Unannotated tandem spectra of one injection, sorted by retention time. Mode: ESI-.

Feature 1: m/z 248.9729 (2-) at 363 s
248.9732 (100), 169.8493 (6), 177.1381 (4), 177.4655 (4), 132.8568 (3), 229.7655 (3), 55.8407 (3), 156.2466 (3), 128.4053 (3), 139.1539 (3), 158.3401 (3), 95.9412 (3), 56.9990 (3), 72.5585 (3)

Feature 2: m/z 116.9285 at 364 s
116.9286 (100), 99.9258 (11)

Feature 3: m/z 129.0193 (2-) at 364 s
85.0293 (100), 129.0194 (12)

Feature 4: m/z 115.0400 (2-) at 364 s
71.0498 (100), 115.0401 (60), 97.0294 (17), 71.0134 (10), 97.9313 (3)

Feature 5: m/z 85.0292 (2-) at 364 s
85.0293 (100), 102.5914 (3), 83.3056 (3), 96.1252 (3), 88.8300 (2), 59.1149 (2), 86.6137 (2), 56.4787 (2), 54.5701 (2)

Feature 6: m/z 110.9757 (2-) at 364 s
110.9758 (100), 79.9570 (9), 95.9522 (1), 80.9648 (1), 115.8625 (1), 89.9676 (1)

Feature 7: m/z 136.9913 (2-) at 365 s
136.9915 (100), 79.9571 (34), 93.0345 (24), 78.9186 (5), 134.0260 (3), 74.1278 (3), 131.1892 (3), 64.9698 (3), 66.4765 (3), 115.5990 (2), 84.6742 (2), 61.7706 (2), 98.8941 (2), 83.4331 (2)

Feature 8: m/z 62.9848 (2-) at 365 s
62.9849 (100), 62.9921 (32)

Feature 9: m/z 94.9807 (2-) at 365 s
94.9807 (100), 79.9570 (26), 76.9696 (2), 113.4454 (2), 109.6661 (2), 104.8155 (2), 110.4007 (2), 61.3634 (2), 75.7700 (2), 61.8990 (2), 67.4621 (2), 61.4952 (1)

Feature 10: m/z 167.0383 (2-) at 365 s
167.0385 (100), 79.9570 (19), 118.6146 (5), 133.7822 (4), 145.5745 (4), 130.8029 (4), 178.7027 (4), 72.4522 (4), 88.3865 (4), 137.2118 (4), 90.3451 (4), 128.8260 (4), 63.7512 (4), 71.1879 (3)

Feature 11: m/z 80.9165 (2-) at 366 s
80.9165 (100)

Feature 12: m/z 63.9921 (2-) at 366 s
63.9921 (100)

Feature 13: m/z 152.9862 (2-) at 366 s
120.9602 (100), 152.9865 (92), 79.9570 (29), 76.9700 (17)

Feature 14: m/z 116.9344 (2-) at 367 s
116.9345 (100), 99.9258 (57)

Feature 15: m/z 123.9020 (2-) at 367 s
123.9021 (100), 79.9570 (2), 94.9807 (1), 95.9800 (1), 95.9841 (1), 117.7882 (1), 137.6145 (1), 142.6155 (1), 109.1635 (1), 112.8860 (1), 138.0702 (1), 64.7281 (1), 50.7954 (1), 59.4818 (1)

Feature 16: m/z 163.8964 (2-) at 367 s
78.9186 (100), 61.9879 (42), 163.8967 (18), 91.6331 (6), 117.0404 (3), 139.8389 (3), 146.9261 (3), 90.8390 (3), 69.8126 (3), 64.9058 (3), 75.0637 (3), 68.7771 (3), 54.6541 (2)

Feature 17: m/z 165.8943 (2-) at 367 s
80.9166 (100), 61.9879 (50), 165.8945 (20), 79.9572 (4), 106.9809 (4), 138.0197 (3), 146.5713 (3), 141.5808 (2), 182.3791 (2), 111.8651 (2), 153.5463 (2), 183.6281 (2), 63.4184 (2), 111.2852 (2)

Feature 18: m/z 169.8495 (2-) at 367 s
169.8497 (100), 80.9166 (13), 78.9185 (8), 91.6336 (3), 189.7220 (2), 157.9985 (2), 119.9747 (2), 122.1854 (2), 126.6889 (2), 128.9143 (2), 134.8659 (2), 93.3645 (2), 113.2886 (2), 72.4512 (2)

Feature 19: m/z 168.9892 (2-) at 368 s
168.9894 (100), 158.6776 (9), 89.0834 (9), 137.1302 (8), 126.2250 (8), 81.1247 (8), 114.3364 (8), 142.8523 (7), 90.5127 (7), 75.1284 (7), 73.4355 (7), 112.1688 (7), 65.7000 (6), 73.1021 (6)

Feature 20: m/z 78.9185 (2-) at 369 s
78.9186 (100)

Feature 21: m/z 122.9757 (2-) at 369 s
122.9759 (100), 79.9571 (52), 94.9808 (51), 64.9698 (2)

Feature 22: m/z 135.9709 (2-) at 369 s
135.9710 (100), 109.9420 (8), 80.9650 (6), 105.9605 (3), 79.9570 (1)

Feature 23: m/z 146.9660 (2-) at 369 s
61.9878 (100), 146.9663 (2)

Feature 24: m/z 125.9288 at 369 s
125.9289 (100), 94.0478 (2), 113.0494 (2), 75.9018 (1), 68.0343 (1)

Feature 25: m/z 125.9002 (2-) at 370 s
125.8999 (100), 91.6322 (2), 56.9798 (2), 103.7211 (1), 108.7088 (1), 131.4076 (1), 88.9923 (1), 53.4913 (1), 70.3873 (1), 53.0931 (1), 89.4005 (1), 65.4822 (1), 83.1984 (1), 53.0556 (1)

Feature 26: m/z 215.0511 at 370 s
215.0515 (100), 135.0454 (2), 184.0927 (2), 115.0148 (2), 57.9791 (1)

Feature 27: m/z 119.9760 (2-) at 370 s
119.9761 (100), 61.9878 (85), 79.9571 (59), 91.6331 (6), 136.5829 (2), 128.1044 (2), 60.9733 (2), 56.7114 (2), 71.3676 (2), 54.6482 (2), 81.2557 (2), 83.6842 (2), 65.6774 (2), 106.2986 (2)

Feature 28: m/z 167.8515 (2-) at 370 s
167.8516 (100), 78.9185 (15), 161.7857 (3), 96.3079 (3), 91.6332 (3), 143.3088 (3), 99.4913 (2), 184.5796 (2), 159.1532 (2), 176.5331 (2), 182.7425 (2), 105.7131 (2), 119.8180 (2), 81.7035 (2)

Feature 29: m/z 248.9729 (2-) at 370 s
248.9733 (100), 234.9900 (4), 141.3909 (4), 242.2703 (3), 239.5118 (3), 125.9200 (3), 90.6230 (3), 75.8476 (3), 91.9962 (3), 158.6546 (3), 59.5192 (3), 99.8702 (3), 63.1176 (3), 67.2221 (3)

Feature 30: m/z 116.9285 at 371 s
116.9286 (100), 99.9258 (11)

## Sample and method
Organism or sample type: Mus musculus
Acquired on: Thermo Exactive Plus Orbitrap
Genotype: wild type
Treatment: cystine starvation plus LPS
Method: HILIC, negative mode
Material: bone marrow-derived macrophages
Time: 9 h
Run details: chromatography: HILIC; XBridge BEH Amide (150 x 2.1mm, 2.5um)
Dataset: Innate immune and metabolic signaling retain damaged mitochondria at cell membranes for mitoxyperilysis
